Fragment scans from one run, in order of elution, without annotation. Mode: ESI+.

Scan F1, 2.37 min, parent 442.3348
> 30 %: 149.022 / 331.144. 10–30 %: 167.036 / 220.126 / 235.148 / 311.263 / 331.212 / 391.281 / 391.310. ≤ 10 %: 175.143 / 225.067 / 236.119 / 237.166 / 279.157 / 289.254 / 289.277 / 311.292 / 314.150 / 317.114 / 331.295 / 425.303 / 425.319.

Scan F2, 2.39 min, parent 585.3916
> 30 %: 301.142 / 371.227 / 372.231 / 524.371 / 545.402. 10–30 %: 133.086 / 177.111 / 492.346 / 568.449 / 579.283. ≤ 10 %: 89.061 / 134.090 / 178.115 / 221.140 / 506.366 / 585.384.

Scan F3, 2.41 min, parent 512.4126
> 30 %: 283.176 / 496.422. 10–30 %: 479.396. ≤ 10 %: 133.086 / 177.112 / 239.151 / 342.377 / 512.415.

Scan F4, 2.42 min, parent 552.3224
> 30 %: 327.202 / 540.448. 10–30 %: 523.418 / 552.324. ≤ 10 %: 88.112 / 133.086 / 177.113 / 239.149.

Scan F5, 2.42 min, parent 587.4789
> 30 %: 540.445. 10–30 %: 327.201 / 552.326. ≤ 10 %: 523.421 / 587.471.

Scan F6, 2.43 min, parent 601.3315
> 30 %: 540.449 / 552.323. 10–30 %: 327.202 / 587.346. ≤ 10 %: 71.062 / 283.174 / 373.235 / 416.265 / 523.421 / 552.257 / 584.437 / 587.307 / 587.379 / 587.417 / 587.453 / 587.495.

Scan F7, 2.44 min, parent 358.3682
> 30 %: 256.261 / 358.369. 10–30 %: 341.086. ≤ 10 %: 57.074 / 130.118 / 149.971 / 152.063 / 163.074 / 214.147 / 239.147 / 292.996 / 323.258 / 340.359 / 341.281 / 341.293.

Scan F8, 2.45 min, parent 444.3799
> 30 %: 59.063 / 256.266 / 358.366. 10–30 %: 292.986 / 341.099 / 358.383. ≤ 10 %: 121.098 / 163.078 / 173.139 / 239.148 / 247.052 / 256.164 / 256.182 / 256.207 / 274.985 / 340.351 / 341.083 / 341.188 / 358.183 / 358.245 / 358.302 / 444.375.

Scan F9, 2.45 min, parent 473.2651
> 30 %: 59.062 / 256.264 / 358.365 / 473.261. 10–30 %: 341.091 / 358.312 / 444.339 / 444.376 / 444.406. ≤ 10 %: 163.076 / 203.123 / 221.116 / 239.126 / 239.146 / 274.990 / 293.005 / 340.357 / 341.298 / 358.254 / 358.294 / 403.207 / 444.240.

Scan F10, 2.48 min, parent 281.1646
> 30 %: 149.021 / 150.026 / 151.027. 10–30 %: 207.089. ≤ 10 %: 57.073 / 84.079 / 121.027 / 121.097 / 122.033 / 123.033 / 205.086 / 206.088 / 281.163.

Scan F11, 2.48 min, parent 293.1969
> 30 %: 149.022 / 150.026 / 151.027. 10–30 %: 207.095. ≤ 10 %: 121.025 / 122.035 / 123.035 / 127.092 / 206.091 / 210.156 / 281.095 / 281.151 / 281.168 / 281.201 / 281.249.

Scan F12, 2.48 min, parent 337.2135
> 30 %: 59.063. 10–30 %: 149.024 / 150.026 / 151.028. ≤ 10 %: 206.087 / 207.091 / 281.170 / 293.182 / 293.209 / 293.234 / 337.211.

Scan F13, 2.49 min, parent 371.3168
> 30 %: 59.062 / 149.021 / 150.027 / 151.028 / 293.171 / 337.217 / 337.261. 10–30 %: 157.101 / 239.154 / 281.156 / 293.129 / 293.191 / 293.218 / 337.145 / 337.275 / 337.290 / 353.299. ≤ 10 %: 129.050 / 207.092 / 212.137 / 252.966 / 337.199.

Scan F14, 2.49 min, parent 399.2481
> 30 %: 357.297 / 371.247 / 399.246. 10–30 %: 149.024 / 150.023 / 151.026 / 281.187 / 293.173 / 293.217 / 299.161 / 315.235 / 337.157 / 337.209 / 337.285 / 371.203 / 375.219 / 375.243 / 375.273. ≤ 10 %: 293.104 / 358.305 / 371.307 / 375.303.

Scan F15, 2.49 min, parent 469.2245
> 30 %: 337.220 / 357.299 / 375.315 / 399.311. 10–30 %: 59.062 / 150.023 / 283.186 / 293.208 / 299.164 / 337.277 / 337.295 / 371.229 / 381.317 / 382.343 / 399.210 / 399.352 / 469.218. ≤ 10 %: 199.077 / 371.171 / 371.249 / 382.311 / 399.142.

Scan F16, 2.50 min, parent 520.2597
> 30 %: 357.298 / 377.091 / 433.157 / 503.235. 10–30 %: 147.022 / 321.028 / 337.220 / 375.318 / 399.240 / 399.310 / 520.256. ≤ 10 %: 160.074 / 371.202 / 375.179 / 399.275 / 433.187 / 447.176 / 469.208 / 469.304 / 469.331 / 469.399 / 476.382.

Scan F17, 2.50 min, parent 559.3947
> 30 %: 321.032 / 377.096 / 433.153 / 503.229 / 533.288 / 550.390. 10–30 %: 184.072 / 357.296 / 377.079 / 399.221 / 399.246 / 399.307 / 520.251 / 520.351 / 550.312 / 559.403. ≤ 10 %: 59.063 / 133.064 / 265.127 / 469.382 / 503.270 / 520.408.

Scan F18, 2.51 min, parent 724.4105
> 30 %: 695.361 / 724.412. 10–30 %: 88.112. ≤ 10 %: 659.289.

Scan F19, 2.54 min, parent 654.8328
> 30 %: 581.242 / 637.304 / 638.309. 10–30 %: 457.352 / 525.180 / 582.246. ≤ 10 %: 337.023 / 393.085 / 469.119 / 501.379 / 526.184.

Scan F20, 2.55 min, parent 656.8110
> 30 %: 581.243 / 582.247 / 637.306 / 638.310 / 639.310. 10–30 %: 525.180 / 526.182 / 654.331. ≤ 10 %: 337.023 / 393.087 / 469.117 / 583.248 / 640.316.

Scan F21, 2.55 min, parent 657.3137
> 30 %: 637.306 / 640.315. 10–30 %: 581.243 / 582.247 / 583.248 / 584.252 / 638.311 / 639.312. ≤ 10 %: 525.180 / 526.184 / 527.184 / 528.185 / 654.327 / 655.337.

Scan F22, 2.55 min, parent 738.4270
> 30 %: 640.314 / 675.264 / 738.422. 10–30 %: 102.128 / 584.250 / 637.304 / 659.287. ≤ 10 %: 101.107 / 102.091 / 525.178 / 527.181 / 581.246 / 582.249 / 583.249 / 638.309 / 639.315 / 657.332 / 657.365 / 660.298.

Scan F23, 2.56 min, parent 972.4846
> 30 %: 637.305 / 654.332. 10–30 %: 581.242 / 638.312 / 972.480. ≤ 10 %: 582.244 / 655.336 / 656.807 / 657.309 / 675.264 / 738.424.

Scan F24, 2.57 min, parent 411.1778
> 30 %: 195.123 / 391.343 / 408.368. ≤ 10 %: 133.065 / 133.086 / 151.097 / 177.112 / 397.193.

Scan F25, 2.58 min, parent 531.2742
> 30 %: 119.086 / 531.275. 10–30 %: 133.065 / 397.201 / 413.325. ≤ 10 %: 135.081 / 195.122 / 235.148 / 237.164 / 243.102 / 261.112 / 263.128 / 279.123 / 307.118 / 391.343 / 408.365 / 411.181 / 529.586.

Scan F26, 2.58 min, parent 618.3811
> 30 %: 531.278. 10–30 %: 119.086 / 618.379. ≤ 10 %: 88.113 / 133.064 / 235.148 / 263.127 / 307.117 / 397.203 / 411.183 / 413.325.

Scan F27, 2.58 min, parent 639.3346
> 30 %: 531.276 / 583.251. 10–30 %: 526.183 / 527.186 / 582.248 / 618.379 / 622.311. ≤ 10 %: 263.128 / 307.119 / 337.024 / 338.028 / 339.026 / 394.089 / 395.093 / 397.203 / 411.181 / 413.321 / 470.122 / 471.122.

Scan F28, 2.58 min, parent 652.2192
> 30 %: 583.250 / 639.313. 10–30 %: 527.189 / 531.272 / 582.249. ≤ 10 %: 337.024 / 338.030 / 339.026 / 393.088 / 394.091 / 395.093 / 526.188 / 618.380 / 622.319 / 635.291.

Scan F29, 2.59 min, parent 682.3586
> 30 %: 583.249 / 639.312 / 682.364. 10–30 %: 527.187 / 531.279 / 582.248 / 635.290. ≤ 10 %: 337.023 / 338.031 / 394.093 / 395.099 / 471.125 / 526.183 / 618.380 / 622.317 / 637.309.

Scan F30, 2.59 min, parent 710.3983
> 30 %: 583.251 / 639.309 / 682.364 / 710.390. 10–30 %: 74.098 / 531.275 / 581.246 / 582.245 / 637.301. ≤ 10 %: 337.025 / 394.095 / 526.187 / 527.184 / 527.210 / 618.361 / 618.394 / 622.319 / 635.284 / 635.310 / 652.446.

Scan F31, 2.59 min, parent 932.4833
> 30 %: 637.305 / 654.332. 10–30 %: 581.240 / 639.312 / 682.359 / 710.394 / 736.410 / 932.491. ≤ 10 %: 279.158 / 527.190 / 531.269 / 582.247 / 583.250 / 635.289 / 736.273.

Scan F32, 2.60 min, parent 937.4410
> 30 %: 637.307 / 654.332 / 659.287 / 937.440. 10–30 %: 301.141 / 710.396. ≤ 10 %: 581.245 / 583.250 / 635.293 / 639.309 / 682.369 / 736.279 / 736.414 / 932.493.

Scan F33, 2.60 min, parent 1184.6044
> 30 %: 531.275 / 1184.604. 10–30 %: 548.301 / 637.307 / 659.290 / 937.444. ≤ 10 %: 119.086 / 301.142 / 397.202 / 411.178 / 654.333.

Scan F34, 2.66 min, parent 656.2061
> 30 %: 583.248 / 639.311. 10–30 %: 581.245 / 582.245. ≤ 10 %: 337.025 / 393.088 / 469.120 / 525.182 / 526.183 / 527.186 / 637.307 / 638.309.

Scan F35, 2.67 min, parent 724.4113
> 30 %: 724.409. 10–30 %: 88.113 / 695.360. ≤ 10 %: 659.286 / 722.103.

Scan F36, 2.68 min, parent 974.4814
> 30 %: 637.306 / 638.310 / 659.286 / 724.409. 10–30 %: 581.242 / 639.312 / 640.317 / 654.331 / 655.334. ≤ 10 %: 582.249 / 583.247 / 641.313 / 656.336 / 657.345 / 733.378 / 753.406.

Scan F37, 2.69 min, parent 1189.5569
> 30 %: 553.255 / 1189.557. 10–30 %: 637.306 / 659.287. ≤ 10 %: 581.242 / 638.308 / 639.313 / 640.315 / 654.333 / 724.408.

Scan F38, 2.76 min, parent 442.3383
> 30 %: 353.267. 10–30 %: 353.340 / 425.315 / 442.336. ≤ 10 %: 59.052 / 59.061 / 117.091 / 155.009 / 165.166 / 175.130 / 191.177 / 233.178 / 327.294 / 353.112 / 353.155 / 353.177 / 353.206 / 425.194 / 425.350 / 425.370.

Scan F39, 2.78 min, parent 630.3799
> 30 %: 555.264 / 604.365 / 630.382. 10–30 %: 325.270 / 326.275 / 531.276. ≤ 10 %: 100.112 / 119.085 / 353.268 / 397.196 / 420.192 / 467.375 / 483.376 / 555.464 / 604.445 / 604.485.

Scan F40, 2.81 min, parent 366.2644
> 30 %: 88.113 / 358.296. 10–30 %: 298.275 / 301.141 / 358.371. ≤ 10 %: 256.262 / 325.272 / 337.212 / 341.102 / 366.260.

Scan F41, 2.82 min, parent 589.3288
> 30 %: 59.063 / 553.258 / 589.329. 10–30 %: 538.384. ≤ 10 %: 358.296 / 419.183.

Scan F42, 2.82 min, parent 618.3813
> 30 %: 553.255 / 589.329. 10–30 %: 88.113 / 538.388. ≤ 10 %: 358.296 / 419.184 / 531.271.

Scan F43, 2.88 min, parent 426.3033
> 30 %: 335.124 / 335.142. 10–30 %: 101.059 / 171.022 / 283.268 / 335.200 / 335.226 / 335.254 / 335.272 / 335.295 / 409.273. ≤ 10 %: 59.051 / 87.043 / 88.114 / 91.066 / 119.091 / 123.116 / 234.118 / 283.114 / 295.284 / 381.775 / 391.298.

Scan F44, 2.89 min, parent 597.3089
> 30 %: 597.309. 10–30 %: 59.063 / 301.142 / 539.253. ≤ 10 %: 159.080 / 175.014 / 231.078 / 253.122 / 294.314 / 335.128 / 455.136 / 466.330 / 483.193 / 539.390 / 579.293 / 579.357 / 595.400.

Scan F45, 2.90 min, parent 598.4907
> 30 %: 59.063 / 539.257 / 598.491. 10–30 %: 301.142 / 455.133 / 581.459. ≤ 10 %: 60.065 / 133.085 / 159.079 / 177.110 / 231.074 / 456.140 / 466.324 / 466.414 / 483.192 / 539.396 / 579.412 / 596.428.

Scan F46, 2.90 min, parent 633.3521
> 30 %: 597.305 / 598.308 / 598.492. 10–30 %: 539.258. ≤ 10 %: 59.063 / 102.129 / 301.143 / 455.139 / 581.464.

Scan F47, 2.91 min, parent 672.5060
> 30 %: 597.312 / 598.312 / 598.492 / 633.361. 10–30 %: 581.467. ≤ 10 %: 227.128 / 371.244 / 381.228 / 399.235 / 436.174 / 466.329 / 467.377 / 483.375 / 491.208 / 539.260 / 633.410 / 633.449 / 633.534 / 637.474.

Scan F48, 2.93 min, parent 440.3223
> 30 %: 413.265 / 413.320. 10–30 %: 327.082 / 381.294 / 440.323. ≤ 10 %: 59.064 / 189.012 / 190.993 / 231.157 / 233.170 / 247.056 / 301.129 / 301.139 / 327.198 / 327.272 / 363.328 / 381.325 / 395.350 / 413.366 / 423.257 / 423.377 / 423.394.

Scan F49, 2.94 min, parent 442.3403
> 30 %: 413.269 / 442.336. 10–30 %: 381.303 / 413.324 / 425.192 / 425.314 / 440.322. ≤ 10 %: 175.131 / 233.174 / 247.054 / 301.143 / 327.092 / 381.277 / 393.340 / 407.386 / 423.254 / 423.394 / 425.357 / 440.240 / 440.288 / 440.364 / 440.396.

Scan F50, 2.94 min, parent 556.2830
> 30 %: 159.079 / 539.255. 10–30 %: 413.267 / 440.312 / 442.338 / 556.276. ≤ 10 %: 131.085 / 133.086 / 175.014 / 231.076 / 253.124 / 269.102 / 357.063 / 371.098 / 371.229 / 372.104 / 373.101 / 413.319 / 425.187 / 425.313 / 483.197.

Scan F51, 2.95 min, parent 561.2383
> 30 %: 539.254 / 561.242. 10–30 %: 159.079 / 483.191 / 556.273 / 556.443. ≤ 10 %: 175.014 / 231.077 / 253.121 / 269.106 / 357.068 / 371.107 / 371.232 / 373.098 / 413.274 / 425.189 / 425.320 / 440.284 / 440.310 / 442.336 / 556.174 / 556.378.

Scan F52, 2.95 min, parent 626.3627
> 30 %: 539.256 / 561.238 / 626.361. 10–30 %: 88.113 / 483.191 / 556.269 / 556.449 / 561.411. ≤ 10 %: 159.080 / 231.081 / 357.062 / 371.227 / 373.094 / 413.268 / 425.193 / 556.178 / 556.427 / 561.128 / 561.316 / 561.365 / 561.456 / 609.292.

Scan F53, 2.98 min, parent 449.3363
> 30 %: 59.061 / 149.023 / 301.143 / 433.152. 10–30 %: 167.033 / 279.156 / 391.282 / 449.334. ≤ 10 %: 147.119 / 284.281 / 284.294 / 313.137 / 371.313 / 377.086 / 391.324 / 391.380 / 416.221 / 433.247 / 433.266 / 433.327 / 433.356 / 433.375.

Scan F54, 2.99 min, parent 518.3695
> 30 %: 149.022 / 159.064 / 301.138 / 381.301 / 391.281 / 433.157 / 449.347 / 518.366. 10–30 %: 167.033 / 279.161 / 355.066 / 391.296 / 416.222 / 433.327 / 441.325. ≤ 10 %: 245.009 / 265.256 / 377.089 / 433.197 / 449.385 / 483.382 / 501.342.

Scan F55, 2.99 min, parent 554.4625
> 30 %: 355.068 / 371.100 / 381.299. 10–30 %: 159.065 / 223.062 / 285.006 / 299.062 / 301.142 / 391.282 / 433.155 / 441.320 / 449.334 / 518.369 / 554.466. ≤ 10 %: 149.023 / 225.043 / 279.154 / 284.293 / 297.084 / 420.181 / 537.144 / 537.434.

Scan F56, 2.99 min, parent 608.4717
> 30 %: 554.258 / 569.232. 10–30 %: 309.281 / 355.067 / 371.099 / 569.411 / 608.469. ≤ 10 %: 223.060 / 285.012 / 297.085 / 299.063 / 301.146 / 373.073 / 381.297 / 391.280 / 419.185 / 420.188 / 441.331 / 449.345 / 537.422 / 554.199 / 554.458.

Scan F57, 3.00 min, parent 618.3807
> 30 %: 88.112 / 554.258 / 569.231 / 608.459 / 618.378. 10–30 %: 309.278 / 355.072 / 371.106 / 569.400. ≤ 10 %: 223.067 / 299.064 / 313.146 / 381.305 / 435.177 / 501.363 / 518.376 / 531.271 / 537.148 / 554.180 / 554.462 / 569.283 / 591.450.

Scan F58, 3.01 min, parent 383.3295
> 30 %: 301.138 / 383.331. 10–30 %: 337.208 / 337.265. ≤ 10 %: 59.062 / 133.100 / 137.138 / 147.113 / 175.152 / 207.135 / 215.138 / 217.109 / 225.150 / 228.114 / 228.194 / 228.203 / 228.229 / 279.097 / 320.282 / 337.148 / 337.239 / 337.337.

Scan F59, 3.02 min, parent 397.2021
> 30 %: 301.140 / 383.334. 10–30 %: 119.085 / 337.211. ≤ 10 %: 133.062 / 147.113 / 157.100 / 163.153 / 175.141 / 225.152 / 228.197 / 228.236 / 263.136 / 279.106 / 337.233 / 337.262 / 337.291 / 347.278 / 383.156 / 383.192 / 383.240 / 397.199.

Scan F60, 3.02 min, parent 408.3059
> 30 %: 301.141 / 383.331. 10–30 %: 149.023 / 195.124 / 250.178 / 337.210 / 397.201 / 408.306. ≤ 10 %: 133.085 / 178.120 / 221.173 / 225.159 / 236.159 / 337.267 / 341.246 / 362.317 / 383.253 / 391.305 / 391.344 / 391.364 / 397.289 / 397.316.

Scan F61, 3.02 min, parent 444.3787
> 30 %: 59.063 / 149.023 / 383.332 / 444.380. 10–30 %: 195.121 / 236.162 / 250.178 / 301.142 / 337.218 / 391.337 / 408.307 / 408.381. ≤ 10 %: 266.167 / 337.283 / 362.304 / 383.178 / 383.254 / 391.278 / 391.314 / 397.219 / 397.306 / 408.349.

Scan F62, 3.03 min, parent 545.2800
> 30 %: 531.276. 10–30 %: 229.002 / 397.204 / 435.171 / 545.279. ≤ 10 %: 119.085 / 133.064 / 183.042 / 235.149 / 243.101 / 263.129 / 307.114 / 379.107 / 411.183 / 444.383.

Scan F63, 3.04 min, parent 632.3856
> 30 %: 553.258 / 589.328 / 632.377. 10–30 %: 435.174 / 531.279. ≤ 10 %: 102.129 / 411.181 / 419.181 / 545.279.

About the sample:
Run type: pooled QC
Study: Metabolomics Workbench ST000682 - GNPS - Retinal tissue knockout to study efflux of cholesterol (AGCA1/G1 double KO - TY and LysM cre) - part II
